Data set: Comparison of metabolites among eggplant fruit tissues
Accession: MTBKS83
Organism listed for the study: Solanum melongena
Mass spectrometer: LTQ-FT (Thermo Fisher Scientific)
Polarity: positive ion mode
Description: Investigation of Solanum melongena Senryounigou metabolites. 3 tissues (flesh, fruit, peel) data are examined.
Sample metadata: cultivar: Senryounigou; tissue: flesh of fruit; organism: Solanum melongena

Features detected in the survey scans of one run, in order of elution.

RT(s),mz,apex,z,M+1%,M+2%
3290,1125.628,5.5e2,-,-,-
3290,376.048,5.5e2,-,-,-
3290,559.344,3.8e2,-,-,-
3293,1123.622,2.5e3,-,-,-
3293,561.843,7.7e2,-,-,-
3293,609.267,6.5e2,-,-,-
3293,1141.618,5.5e2,-,-,-
3293,561.780,4.1e2,-,-,-
3293,566.349,3.6e2,-,-,-
3293,436.283,3.3e2,-,-,-
3296,885.553,6.7e2,-,-,-
3296,711.495,6.2e2,-,-,-
3296,304.641,6.1e2,-,-,-
3296,1124.439,5.8e2,-,-,-
3296,561.809,4.3e2,-,-,-
3302,282.279,1.4e3,-,-,-
3302,469.339,4.1e2,-,-,-
3305,1102.715,2.9e3,-,-,-
3305,378.016,1.0e3,-,-,-
3305,1132.615,8.1e2,-,-,-
3305,1109.662,6.7e2,-,-,-
3305,1132.569,6.2e2,-,-,-
3305,1139.525,5.6e2,-,-,-
3305,1101.833,5.4e2,-,-,-
3305,810.371,4.9e2,-,-,-
3305,872.656,4.2e2,-,-,-
3308,561.840,5.5e2,-,-,-
3308,188.017,4.3e2,-,-,-
3308,810.441,3.9e2,-,-,-
3308,377.030,2.9e2,-,-,-
3311,378.039,1.1e3,-,-,-
3311,1125.748,9.1e2,-,-,-
3314,642.211,2.0e3,-,-,-
3317,1494.471,6.7e2,-,-,-
3317,1119.827,5.3e2,-,-,-
3317,1118.600,4.0e2,-,-,-
3320,738.507,1.6e3,-,-,-
3320,1124.628,1.5e3,1,45,-
3320,1134.712,7.8e2,-,-,-
3320,1132.644,6.8e2,-,-,-
3320,562.345,5.1e2,-,-,-
3320,1102.583,4.8e2,-,-,-
3320,562.357,4.5e2,-,-,-
3320,379.045,4.0e2,-,-,-
3320,1123.363,3.5e2,-,-,-
3323,1124.868,6.9e2,-,-,-
3323,569.827,6.9e2,-,-,-
3323,1133.875,5.4e2,-,-,-
3323,1102.831,5.2e2,-,-,-
3323,117.589,3.3e2,-,-,-
3326,376.019,9.6e2,-,-,-
3326,686.484,7.0e2,-,-,-
3326,1101.601,5.7e2,-,-,-
3326,1103.761,4.4e2,-,-,-
3329,1119.694,1.5e3,-,-,-
3329,1124.785,1.3e3,-,-,-
3329,562.333,4.2e2,-,-,-
3332,843.675,1.3e3,-,-,-
3332,1103.720,1.1e3,-,-,-
3332,1126.716,8.6e2,-,-,-
3332,1124.906,4.6e2,-,-,-
3332,236.178,3.4e2,-,-,-
3335,1141.616,5.3e2,-,-,-
3335,842.642,3.2e2,-,-,-
3338,1118.821,5.0e2,1,98,-
3341,1133.712,1.6e3,-,-,-
3341,1125.774,6.1e2,-,-,-
3341,844.689,4.6e2,-,-,-
3341,609.242,4.2e2,-,-,-
3344,1104.706,7.7e2,-,-,-
3344,874.583,6.6e2,-,-,-
3344,1101.827,5.1e2,-,-,-
3347,378.016,8.8e2,-,-,-
3347,1132.877,5.1e2,-,-,-
3347,1126.747,4.8e2,-,-,-
3347,561.775,3.5e2,-,-,-
3347,380.027,3.4e2,-,-,-
3350,1102.594,4.9e2,-,-,-
3353,304.641,3.9e2,-,-,-
3356,842.672,2.5e3,-,-,-
3356,561.843,7.6e2,-,-,-
3356,842.624,4.5e2,-,-,-
3356,1123.258,3.8e2,-,-,-
3359,1125.712,1.9e3,-,-,-
3359,1104.723,5.1e2,-,-,-
3362,382.029,5.3e2,-,-,-
3365,562.292,4.4e2,-,-,-
3368,1143.659,4.4e2,-,-,-
3368,1124.868,3.4e2,-,-,-
3368,1123.289,3.4e2,-,-,-
3371,1124.628,1.5e3,-,-,-
3371,607.266,5.6e2,-,-,-
3371,1121.729,5.2e2,-,-,-
3371,1132.584,5.1e2,-,-,-
3371,1147.760,4.7e2,-,-,-
3371,559.342,4.2e2,-,-,-
3374,1123.780,1.4e3,1,60,-
3374,1120.752,7.4e2,-,-,-
3374,561.831,4.8e2,-,-,-
3374,1102.607,4.7e2,-,-,-
